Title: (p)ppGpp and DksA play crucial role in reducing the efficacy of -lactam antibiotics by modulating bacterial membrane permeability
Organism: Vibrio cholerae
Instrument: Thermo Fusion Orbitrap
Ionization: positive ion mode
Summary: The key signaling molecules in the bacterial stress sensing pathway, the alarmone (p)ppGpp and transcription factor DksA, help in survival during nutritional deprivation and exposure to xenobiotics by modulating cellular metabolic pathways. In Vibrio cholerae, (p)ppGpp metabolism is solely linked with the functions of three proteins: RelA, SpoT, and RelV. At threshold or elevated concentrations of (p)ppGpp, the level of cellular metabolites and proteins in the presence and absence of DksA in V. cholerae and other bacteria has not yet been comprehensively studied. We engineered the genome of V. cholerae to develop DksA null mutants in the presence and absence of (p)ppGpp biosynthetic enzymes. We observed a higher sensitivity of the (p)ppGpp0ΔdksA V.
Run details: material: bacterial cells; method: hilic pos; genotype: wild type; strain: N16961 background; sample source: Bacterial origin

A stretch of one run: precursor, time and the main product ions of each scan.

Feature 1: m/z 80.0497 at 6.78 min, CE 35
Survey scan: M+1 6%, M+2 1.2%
+ (below 15%): [53.0389]
+++ (above 50% of base peak): [80.0499]

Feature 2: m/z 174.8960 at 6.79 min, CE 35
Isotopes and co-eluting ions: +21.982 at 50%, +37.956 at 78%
++ (15-50%): [50.8600 67.5697 73.3937 94.6389 105.8406 115.3276 134.2225]
+++ (above 50% of base peak): [100.0761]

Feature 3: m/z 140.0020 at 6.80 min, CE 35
+++ (above 50% of base peak): [69.0338 70.9582 75.9356 98.9845 121.1404]

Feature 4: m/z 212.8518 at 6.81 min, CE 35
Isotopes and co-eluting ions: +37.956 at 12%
+ (below 15%): [85.0761 94.9299 99.0547 128.0438 159.9369 181.1440]
++ (15-50%): [112.1124]
+++ (above 50% of base peak): [212.8526]

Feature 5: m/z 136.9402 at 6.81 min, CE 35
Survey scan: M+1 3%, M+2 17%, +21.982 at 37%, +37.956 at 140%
++ (15-50%): [57.0409 67.0545 67.8792 95.0857]
+++ (above 50% of base peak): [81.0701 119.0356]

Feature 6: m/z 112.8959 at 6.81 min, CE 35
++ (15-50%): [59.9814 95.0242 98.9775]
+++ (above 50% of base peak): [112.8959]

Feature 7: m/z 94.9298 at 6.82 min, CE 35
++ (15-50%): [72.9144]
+++ (above 50% of base peak): [94.9299]

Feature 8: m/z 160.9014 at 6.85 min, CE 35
++ (15-50%): [61.0109 84.0814 102.1071 134.9922]
+++ (above 50% of base peak): [160.9018]

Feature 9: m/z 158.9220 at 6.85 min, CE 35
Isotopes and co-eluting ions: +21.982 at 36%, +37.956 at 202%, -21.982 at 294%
+++ (above 50% of base peak): [70.1772 72.6288 83.6992 90.2768 98.8831 123.3703 146.0646 146.6290]

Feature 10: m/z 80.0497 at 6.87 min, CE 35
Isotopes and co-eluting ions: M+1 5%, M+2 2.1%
+ (below 15%): [53.0389]
+++ (above 50% of base peak): [80.0499]

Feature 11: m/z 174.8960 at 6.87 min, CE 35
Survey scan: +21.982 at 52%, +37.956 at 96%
+++ (above 50% of base peak): [59.0495 66.0502 77.0209 99.9408 100.0760 101.9982]

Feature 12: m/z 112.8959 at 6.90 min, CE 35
++ (15-50%): [51.0188 60.9077 65.0893 72.8887]
+++ (above 50% of base peak): [112.8961]

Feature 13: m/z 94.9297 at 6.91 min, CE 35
++ (15-50%): [54.0341]
+++ (above 50% of base peak): [53.9977 94.9299]

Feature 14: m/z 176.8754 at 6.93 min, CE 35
+ (below 15%): [66.0320 134.8626 136.0618]
+++ (above 50% of base peak): [176.8760]

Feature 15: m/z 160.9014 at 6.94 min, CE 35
++ (15-50%): [53.0553 84.9679 100.3267 150.5601 154.7846]
+++ (above 50% of base peak): [160.9018]

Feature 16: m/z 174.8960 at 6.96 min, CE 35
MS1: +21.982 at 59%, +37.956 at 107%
++ (15-50%): [94.9309 112.1120 127.9903]
+++ (above 50% of base peak): [100.0759 121.0368]

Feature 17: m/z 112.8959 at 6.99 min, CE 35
++ (15-50%): [51.7767 69.3727 70.0653 75.4319 80.2222 94.4050]
+++ (above 50% of base peak): [112.8961]

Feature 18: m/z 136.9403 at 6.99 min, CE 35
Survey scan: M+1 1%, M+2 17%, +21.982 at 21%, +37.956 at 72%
++ (15-50%): [67.0291 67.0545 92.0247 101.0881 109.0718]
+++ (above 50% of base peak): [81.0701 95.0858 119.0355]

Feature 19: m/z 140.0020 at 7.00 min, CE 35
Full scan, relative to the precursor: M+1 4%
++ (15-50%): [57.8886 93.9893]
+++ (above 50% of base peak): [64.0087 69.0338]

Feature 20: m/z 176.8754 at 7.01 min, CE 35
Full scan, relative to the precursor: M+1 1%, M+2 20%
+ (below 15%): [59.3933 63.4501 65.2785 92.7311 151.6024 173.5487]
+++ (above 50% of base peak): [176.8759]

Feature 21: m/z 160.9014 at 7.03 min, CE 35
+ (below 15%): [60.0555 86.0061 101.0507 124.0063]
+++ (above 50% of base peak): [160.9021]

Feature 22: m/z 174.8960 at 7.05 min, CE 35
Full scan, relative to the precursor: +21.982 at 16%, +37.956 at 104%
+++ (above 50% of base peak): [100.0760 109.0963 116.0711 161.1562]

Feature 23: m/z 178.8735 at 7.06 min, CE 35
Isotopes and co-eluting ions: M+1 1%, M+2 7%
+ (below 15%): [88.0220 93.1205 165.8067 168.8237 170.0401]
+++ (above 50% of base peak): [178.8740]

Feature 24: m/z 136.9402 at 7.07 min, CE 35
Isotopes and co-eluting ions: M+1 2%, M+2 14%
++ (15-50%): [53.0084 133.9442]
+++ (above 50% of base peak): [81.0702 136.9405]

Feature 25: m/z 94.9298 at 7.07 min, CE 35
+ (below 15%): [53.9977 83.0951]
+++ (above 50% of base peak): [94.9301]

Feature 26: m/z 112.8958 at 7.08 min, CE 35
+ (below 15%): [53.0619 56.0440 60.8921 62.9266]
+++ (above 50% of base peak): [112.8962]

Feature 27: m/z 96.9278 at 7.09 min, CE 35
+ (below 15%): [55.5771 57.0807 57.0824 63.5394 65.3037 68.6453 73.2131]
+++ (above 50% of base peak): [96.9283]

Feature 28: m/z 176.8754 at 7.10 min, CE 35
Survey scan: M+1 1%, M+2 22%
+++ (above 50% of base peak): [176.8760]

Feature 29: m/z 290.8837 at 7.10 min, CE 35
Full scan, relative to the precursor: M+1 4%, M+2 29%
+++ (above 50% of base peak): [94.9302]

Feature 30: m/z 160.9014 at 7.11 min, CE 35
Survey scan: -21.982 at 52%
+ (below 15%): [50.5801 58.0827 76.4498 93.1504 100.7157 137.3624]
+++ (above 50% of base peak): [160.9019]

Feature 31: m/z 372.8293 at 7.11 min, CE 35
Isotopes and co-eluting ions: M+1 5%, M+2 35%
+++ (above 50% of base peak): [176.8761]

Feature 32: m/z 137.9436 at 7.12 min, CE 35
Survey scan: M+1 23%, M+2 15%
++ (15-50%): [79.8910]
+++ (above 50% of base peak): [54.0019 55.0545 81.0702 84.0623]

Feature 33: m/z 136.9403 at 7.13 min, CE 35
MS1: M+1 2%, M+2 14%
++ (15-50%): [70.7237 96.1843]
+++ (above 50% of base peak): [64.4588 73.2925 84.3312 93.4606 96.2846 100.6198 136.9403]

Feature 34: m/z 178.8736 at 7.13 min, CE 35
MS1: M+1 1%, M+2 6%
+ (below 15%): [77.8982 88.0218 94.9719 97.9223 106.0236 126.8431 163.0504]
+++ (above 50% of base peak): [178.8740]

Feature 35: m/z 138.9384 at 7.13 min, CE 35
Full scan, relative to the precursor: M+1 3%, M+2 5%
+ (below 15%): [69.0337]
+++ (above 50% of base peak): [94.9301]

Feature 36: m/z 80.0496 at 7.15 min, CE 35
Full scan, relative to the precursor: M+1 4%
+ (below 15%): [53.0389]
+++ (above 50% of base peak): [80.0499]

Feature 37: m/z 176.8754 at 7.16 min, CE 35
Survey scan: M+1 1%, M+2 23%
+++ (above 50% of base peak): [176.8759]

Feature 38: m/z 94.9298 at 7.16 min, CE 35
+ (below 15%): [64.9233 85.9587]
+++ (above 50% of base peak): [94.9301]

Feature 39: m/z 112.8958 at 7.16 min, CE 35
+ (below 15%): [49.9991 107.4381]
+++ (above 50% of base peak): [112.8962]

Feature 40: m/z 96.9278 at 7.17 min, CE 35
+ (below 15%): [82.4760 91.5816]
+++ (above 50% of base peak): [96.9282]

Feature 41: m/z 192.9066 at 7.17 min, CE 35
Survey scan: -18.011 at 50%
+ (below 15%): [52.9314 57.0337]
+++ (above 50% of base peak): [59.0495 94.9301]

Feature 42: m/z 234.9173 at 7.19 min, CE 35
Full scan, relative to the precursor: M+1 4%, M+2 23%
+++ (above 50% of base peak): [136.9409]

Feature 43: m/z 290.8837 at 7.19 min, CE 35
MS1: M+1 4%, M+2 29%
+++ (above 50% of base peak): [94.9301]

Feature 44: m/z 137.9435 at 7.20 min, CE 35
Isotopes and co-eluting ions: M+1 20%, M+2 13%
+++ (above 50% of base peak): [78.1108 81.0701 108.8722 121.1041]

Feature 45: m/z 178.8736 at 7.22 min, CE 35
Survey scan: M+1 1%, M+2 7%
+ (below 15%): [74.2453 88.0219 96.9218 137.6364 153.3769]
+++ (above 50% of base peak): [178.8740]

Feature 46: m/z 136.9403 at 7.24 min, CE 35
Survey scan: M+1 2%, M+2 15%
+++ (above 50% of base peak): [51.9837 64.0390 81.0699]

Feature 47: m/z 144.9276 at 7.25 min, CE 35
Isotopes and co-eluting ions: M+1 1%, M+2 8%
+ (below 15%): [50.6423 53.3978 54.8435 62.4053 71.4117 82.5917 95.2759 110.4588]
++ (15-50%): [62.9821]
+++ (above 50% of base peak): [144.9280]

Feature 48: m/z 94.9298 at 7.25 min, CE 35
++ (15-50%): [51.9589 80.0098]
+++ (above 50% of base peak): [53.9976 94.9299]

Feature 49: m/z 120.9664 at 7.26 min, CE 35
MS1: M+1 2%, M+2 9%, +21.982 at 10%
++ (15-50%): [52.7010 80.0498 93.8742 96.6115 103.5687]
+++ (above 50% of base peak): [62.9820]

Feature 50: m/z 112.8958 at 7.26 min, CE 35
+++ (above 50% of base peak): [62.0160 70.0550 78.0330]

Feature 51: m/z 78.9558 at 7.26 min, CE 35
++ (15-50%): [63.7083 65.3293]
+++ (above 50% of base peak): [63.9980 78.9559]

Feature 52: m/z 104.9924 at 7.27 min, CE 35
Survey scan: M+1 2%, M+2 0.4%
+ (below 15%): [60.0275]
++ (15-50%): [62.9819 104.9927]
+++ (above 50% of base peak): [64.0162]

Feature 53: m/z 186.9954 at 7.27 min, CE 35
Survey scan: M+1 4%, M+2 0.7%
+++ (above 50% of base peak): [104.9929]

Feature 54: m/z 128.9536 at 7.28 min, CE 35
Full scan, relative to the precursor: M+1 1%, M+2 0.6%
+ (below 15%): [61.9743]
+++ (above 50% of base peak): [62.9821 128.9541]

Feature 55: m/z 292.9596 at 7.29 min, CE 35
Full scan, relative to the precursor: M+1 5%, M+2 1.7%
+ (below 15%): [62.9821]
+++ (above 50% of base peak): [128.9541]

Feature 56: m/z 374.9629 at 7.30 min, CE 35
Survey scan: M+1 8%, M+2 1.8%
+ (below 15%): [292.9607]
+++ (above 50% of base peak): [128.9541]

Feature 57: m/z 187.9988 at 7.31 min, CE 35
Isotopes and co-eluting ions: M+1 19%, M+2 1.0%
+++ (above 50% of base peak): [104.9928 105.9962]

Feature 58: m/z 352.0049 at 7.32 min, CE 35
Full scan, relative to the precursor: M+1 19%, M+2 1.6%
+ (below 15%): [268.9995 270.0029]
++ (15-50%): [105.9962 186.9961 187.9995]
+++ (above 50% of base peak): [104.9930]

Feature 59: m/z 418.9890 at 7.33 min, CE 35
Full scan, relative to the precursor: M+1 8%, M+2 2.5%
+ (below 15%): [90.9771 172.9803 254.9837 268.9994]
+++ (above 50% of base peak): [104.9929 186.9961]

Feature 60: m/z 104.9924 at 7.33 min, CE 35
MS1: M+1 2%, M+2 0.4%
++ (15-50%): [56.0392 59.9305]
+++ (above 50% of base peak): [64.0160 104.9924]
